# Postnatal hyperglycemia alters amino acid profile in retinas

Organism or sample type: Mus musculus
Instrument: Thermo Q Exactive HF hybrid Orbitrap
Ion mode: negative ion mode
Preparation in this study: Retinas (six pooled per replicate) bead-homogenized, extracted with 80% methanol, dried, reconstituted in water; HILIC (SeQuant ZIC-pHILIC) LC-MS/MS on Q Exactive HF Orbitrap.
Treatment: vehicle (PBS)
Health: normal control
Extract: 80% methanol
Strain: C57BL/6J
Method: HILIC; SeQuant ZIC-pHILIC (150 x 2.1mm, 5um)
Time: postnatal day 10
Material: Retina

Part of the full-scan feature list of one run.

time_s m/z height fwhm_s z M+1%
691 124.0311 1.1e6 7 - -
691 145.0919 2.3e5 14 - -
692 411.0745 2.8e5 17 1 13
695 110.9840 4.1e5 10 - -
695 166.0168 3.1e5 13 - -
697 286.0597 4.5e6 15 1 7
697 271.0601 5.6e5 12 1 8
697 293.0421 1.7e5 11 - -
698 131.0449 1.9e6 17 1 4
698 146.0766 5.9e5 8 1 5
700 146.0446 6.6e7 15 1 6
700 152.0585 8.6e5 14 - -
700 173.9975 5.2e5 14 - -
700 168.0267 4.8e5 14 1 6
700 307.0730 3.9e5 13 1 8
700 147.0416 1.9e5 14 - -
701 128.0340 2.7e6 15 1 5
701 146.0761 6.1e5 10 1 5
701 174.0808 5.6e5 8 1 6
701 315.0806 1.8e5 12 1 11
703 329.1114 1.2e6 11 1 11
703 175.0371 1.8e5 18 - -
705 174.0395 6.5e7 17 1 7
705 102.0548 4.1e6 19 1 4
705 130.0497 1.7e6 17 1 5
705 114.0184 3.6e5 25 - -
705 146.0135 2.9e5 11 - -
706 244.0585 8.7e6 14 1 6
706 182.0577 3.0e6 14 1 5
706 78.9578 9.6e5 14 - -
706 95.9605 4.9e5 14 - -
706 167.0342 2.0e5 15 - -
708 96.9683 4.2e6 14 - -
708 174.0815 5.5e5 16 - -
708 122.9840 4.6e5 14 - -
708 173.9989 3.8e5 14 1 6
709 152.0106 3.0e5 14 - -
710 300.0485 6.0e5 32 1 8
712 315.0958 3.2e5 10 1 13
713 160.0603 9.0e5 12 1 6
713 106.0398 7.3e5 7 - -
713 166.0280 2.6e5 14 - -
716 225.0985 4.3e6 14 1 8
716 161.0444 2.7e5 21 - -
716 358.1365 1.7e5 12 1 17
718 132.0288 5.1e7 16 1 5
718 88.0391 3.0e6 16 1 2
718 137.0394 1.9e6 15 - -
718 175.0237 6.7e5 17 1 6
718 115.0024 5.1e5 15 - -
718 154.0110 3.6e5 15 1 5
718 287.0492 2.8e5 12 - -
718 162.0219 1.9e5 15 - -
718 206.0119 1.7e5 13 - -
720 74.0235 2.7e6 16 1 1
720 171.0053 2.2e6 13 1 3
720 132.0009 4.2e5 5 1 5
720 304.0434 3.8e5 10 1 8
720 474.1461 2.5e5 11 1 16
721 224.0227 2.7e5 11 1 7
722 229.0111 9.8e5 14 1 5
722 132.0565 3.2e5 9 - -
724 214.0477 1.9e6 13 1 4
724 426.0218 5.4e5 16 1 10
724 173.0080 3.0e5 12 1 8
725 104.0340 4.5e6 13 1 2
728 112.0391 3.7e6 17 1 5
728 190.0169 3.2e6 17 - -
728 115.0429 2.6e5 14 - -
728 194.0240 2.2e5 17 - -
730 323.0281 8.0e5 14 1 8
730 135.0286 5.2e5 23 1 4
730 381.0428 2.0e5 11 - -
730 207.0137 1.8e5 24 1 6
733 274.1039 2.8e6 13 1 10
733 273.0377 4.7e5 15 1 7
733 487.0998 3.8e5 13 1 13
733 302.5329 3.4e5 14 2 23
733 166.0134 1.7e5 17 1 6
734 174.0873 1.7e6 14 1 5
734 606.0743 1.6e6 13 1 17
734 210.0276 1.1e6 13 1 3
734 131.0813 6.3e5 15 1 5
735 117.0180 3.3e6 12 1 4
735 203.0664 9.0e5 14 1 7
737 147.0286 6.8e6 19 1 5
739 613.1400 2.5e5 15 1 20
742 168.9896 4.7e5 14 - -
746 341.1084 2.3e5 20 1 15
747 347.0393 9.4e5 14 1 10
747 533.1359 1.7e5 14 1 20
749 253.0494 3.4e5 14 1 7
750 106.0398 3.5e5 7 1 4
755 233.0772 3.8e5 12 1 8
756 145.0130 4.8e5 15 1 4
756 111.0075 3.7e5 25 1 5
756 101.0231 3.0e5 23 1 3
757 129.0180 2.5e6 30 1 5
757 87.0075 1.4e6 25 1 3
757 99.0075 1.9e5 31 1 5
759 191.0187 5.3e6 28 1 6
759 209.0293 2.1e6 25 1 6
759 165.0393 2.0e5 40 - -
760 239.0336 3.8e5 15 1 6
760 383.0463 3.6e5 16 1 13
763 281.0303 8.5e5 11 1 4
763 401.0567 6.8e5 15 1 13
763 419.0674 5.3e5 15 1 12
764 140.0105 1.8e7 15 1 0
764 229.0111 5.8e5 25 - -
764 141.0139 3.4e5 13 - -
766 288.9961 6.6e5 12 1 6
766 103.0024 3.0e5 14 - -
768 237.9880 2.3e6 12 1 2
768 307.0067 9.1e5 12 1 7
768 96.9856 2.9e5 8 - -
768 326.9883 2.3e5 10 1 5
768 335.9652 1.9e5 12 - -
769 96.9593 2.0e5 6 - -
771 322.0440 2.3e5 14 1 13
772 96.9682 3.5e7 21 1 0
772 78.9578 6.2e6 19 - -
772 176.9348 3.3e6 14 - -
774 194.9454 1.1e7 15 1 0
774 292.9229 3.2e6 12 1 0
774 390.9000 4.4e5 14 - -
774 334.8792 1.7e5 39 - -
775 259.0219 1.3e6 27 1 6
775 356.9989 4.9e5 18 1 6
775 96.9508 4.0e5 11 - -
775 512.8225 2.5e5 15 - -
778 133.0413 2.8e5 7 - -
778 96.9514 2.7e5 16 - -
782 333.0588 2.7e5 14 1 14
783 133.0127 6.8e7 15 1 5
783 115.0024 4.9e6 15 1 3
783 182.9958 1.3e6 16 1 5
783 230.9904 7.6e5 16 1 5
783 275.0212 4.1e5 11 1 9
783 71.0126 2.3e5 14 - -
783 412.8817 2.0e5 26 - -
783 168.9896 2.0e5 16 - -
783 314.9049 1.8e5 45 - -
786 133.0406 6.0e5 12 - -
793 445.0527 4.6e5 14 1 11
794 289.0326 6.9e5 14 1 7
794 387.0096 2.5e5 14 1 8
795 216.9276 2.1e5 60 - -
798 503.1617 2.4e5 27 1 22
798 319.0430 1.7e5 15 1 9
801 254.9127 4.7e5 28 - -
801 96.9591 4.2e5 42 - -
804 565.0474 2.7e6 14 1 15
804 402.9944 3.0e5 14 1 10
806 179.0550 5.1e6 15 1 6
806 207.0136 4.7e6 15 1 6
808 135.0285 9.1e6 17 1 4
808 277.0324 1.0e6 14 1 6
808 395.0634 5.0e5 11 1 13
808 221.0593 3.8e5 14 1 6
808 152.9851 3.2e5 12 1 3
808 369.9763 2.8e5 12 - -
808 423.0220 1.7e5 11 1 15
809 271.9994 9.7e5 14 1 6
809 174.9459 3.5e5 39 - -
812 189.0507 3.2e5 13 1 7
813 152.0011 3.9e5 14 1 2
813 404.0135 2.5e5 13 1 10
815 195.9911 1.6e6 14 1 4
815 124.0061 8.0e5 15 1 1
816 362.0502 1.5e6 15 1 10
820 289.1149 2.2e5 13 1 11
824 356.9989 2.2e5 14 1 7
829 259.0218 2.5e6 14 1 6
829 401.0596 2.0e6 15 1 11
829 563.1129 2.8e5 11 1 17
831 303.0828 5.7e6 15 1 11
831 285.0723 6.4e5 13 1 12
831 151.0369 3.7e5 13 2 12
832 275.0879 3.1e6 14 1 10
832 489.0759 9.6e5 14 1 13
832 607.1740 1.8e5 11 1 24
832 137.0393 1.7e5 12 - -
835 425.0803 1.6e6 14 1 12
837 184.9846 1.4e6 39 1 3
845 289.0673 4.8e5 12 1 11
847 535.0843 1.8e5 16 2 43
852 146.0447 3.7e5 15 1 5
852 190.0347 2.9e5 12 1 5
859 236.0227 6.5e5 12 1 7
864 209.0294 2.8e5 26 1 6
866 244.9518 1.8e5 14 1 3
867 166.9739 1.6e6 15 1 3
869 254.9810 2.4e5 16 1 6
871 305.0682 8.7e5 15 2 22
873 611.1445 1.8e6 13 1 20
873 247.0566 1.8e5 12 1 10
874 88.9868 2.2e6 16 1 2
874 261.0723 2.5e5 12 1 9
878 204.9980 2.7e5 13 1 7
878 273.0013 2.2e5 11 1 6
879 264.9420 4.7e5 7 1 3
880 194.9353 2.0e5 5 - -
880 282.9526 1.7e5 7 - -
882 96.9759 2.3e5 7 - -
883 96.9412 2.6e5 5 - -
886 96.9763 3.2e5 5 - -
887 194.8765 1.7e5 10 - -
888 336.0156 3.1e5 20 1 9
888 97.9581 2.4e5 16 - -
889 96.9587 3.6e7 16 1 0
889 194.9264 2.3e7 16 1 0
889 195.9258 3.1e5 16 - -
889 176.9158 2.5e5 13 - -
891 173.0080 3.8e6 16 1 5
891 129.0180 1.0e6 16 1 4
891 85.0283 3.1e5 16 1 3
891 314.8764 2.6e5 14 - -
891 138.9694 2.1e5 21 - -
892 118.9408 4.4e5 26 - -
893 216.9085 1.0e6 19 - -
893 96.9762 3.3e5 7 - -
895 174.9363 3.0e5 22 - -
895 336.8584 1.9e5 17 - -
896 96.9760 2.5e5 4 - -
899 288.9866 6.2e5 8 1 5
900 294.9929 3.1e5 18 1 6
900 116.9273 2.1e5 31 - -
901 214.9681 2.6e5 13 1 4
905 191.0185 2.4e7 37 1 7
905 111.0075 8.6e5 33 1 5
905 338.9883 3.4e5 34 1 7
909 191.0658 2.0e5 13 1 5
936 117.0181 1.7e5 14 1 5
987 172.9569 5.2e5 68 - -
994 162.9590 1.7e5 81 - -
1011 106.0398 4.1e5 21 - -
1015 191.0187 5.2e6 28 1 6
1021 320.0616 2.0e7 15 1 12
1021 302.0513 3.0e6 15 1 11
1021 159.5264 1.2e6 14 2 11
1021 641.1320 5.3e5 11 1 24
1021 240.0507 4.8e5 15 1 10
1021 216.0505 3.1e5 14 1 8
1021 110.0235 2.5e5 14 1 5
1021 663.1142 2.3e5 13 1 26
1022 342.0436 6.9e5 21 1 12
1022 111.0075 2.2e5 25 1 5
1026 364.0258 2.2e5 24 1 13
1041 116.9273 2.3e5 113 - -
1056 131.0813 3.6e5 25 1 5
1151 145.0970 5.4e6 21 1 6
1151 153.1113 2.6e5 19 - -
1151 185.0898 2.3e5 24 1 6
1151 319.0629 2.0e5 25 - -
1152 238.8911 1.9e5 20 - -
1163 318.8576 2.3e5 16 - -
1197 172.9569 8.3e5 344 - -
1210 173.1033 3.7e6 26 1 6
1210 195.0854 4.2e5 31 - -
1210 131.0813 3.5e5 25 1 4
1214 183.1117 4.9e5 26 - -
1235 116.9273 2.2e5 59 - -
1304 90.9701 3.0e5 562 - -
1470 367.8815 4.3e5 44 - -
1470 440.8858 1.8e5 20 1 7
1472 100.9843 1.6e7 35 - -
1472 162.9588 1.2e7 22 - -
1472 228.9311 7.5e6 20 1 2
1472 334.8957 1.9e6 20 1 3
1472 140.9769 1.1e6 28 1 1
1472 268.9239 9.9e5 20 1 2
1472 206.9490 9.6e5 22 - -
1472 347.8853 5.1e5 45 1 6
1472 440.8600 3.1e5 22 1 6
1472 356.9036 3.0e5 20 1 6
1472 250.9391 2.5e5 22 1 5
1472 312.9138 2.4e5 20 - -
1472 612.7965 2.2e5 39 1 9
1473 188.9383 6.5e6 22 1 2
1473 166.9561 5.8e6 25 1 2
1473 122.9663 5.4e6 26 1 1
1473 184.9669 3.9e6 28 1 2
1473 294.9030 2.8e6 20 1 3
1473 80.0105 1.8e6 28 1 2
1473 400.8674 1.7e6 28 1 4
1473 272.9212 8.9e5 20 1 4
1473 96.9870 6.8e5 25 - -
1473 124.0003 3.6e5 22 1 4
1473 145.9823 3.5e5 20 - -
1473 506.8319 2.5e5 32 1 7
1474 101.0024 1.7e5 7 - -
1477 144.9742 5.3e6 35 1 2
1495 244.9052 2.3e5 15 1 3
1497 204.9123 5.1e5 17 1 2
1503 182.9303 5.6e5 52 1 2
1503 138.9403 5.0e5 35 - -
1518 220.8864 1.0e6 42 - -
1518 276.8532 2.6e5 35 - -
1522 177.9304 6.9e5 26 - -
1524 116.9582 1.6e7 36 - -
1524 160.9481 1.3e7 35 1 2
1524 236.8605 8.9e6 24 - -
1524 139.9743 8.6e6 32 1 3
1524 198.9043 7.0e6 29 - -
1524 95.9844 3.7e6 35 1 2
1524 154.9143 2.2e6 29 - -
1524 336.8170 1.9e6 22 1 3
1524 238.8586 1.8e6 25 - -
1524 260.9051 1.7e6 28 - -
1524 298.8610 1.5e6 24 1 4
1524 118.9564 1.2e6 36 1 1
1524 200.9024 9.8e5 28 1 3
1524 398.8174 6.9e5 21 1 5
1524 436.7732 6.8e5 20 1 5
1524 374.7729 5.2e5 20 1 4
1524 216.9150 4.5e5 24 - -
1524 119.0004 3.7e5 26 1 4
1524 360.8616 2.8e5 22 1 6
1524 254.8712 2.1e5 22 - -
1524 536.7299 1.8e5 20 1 10
1525 292.8272 1.1e6 22 1 2
1525 320.8430 1.9e5 35 - -
1525 498.7740 1.8e5 21 1 8
1527 72.9685 1.6e6 35 - -
1527 237.8638 1.9e5 25 - -
1529 300.8592 3.0e5 25 - -
1529 262.9033 2.4e5 26 1 5
1530 162.9463 9.5e5 36 - -
1530 156.9124 2.9e5 29 - -
1572 204.9124 2.2e5 41 1 3
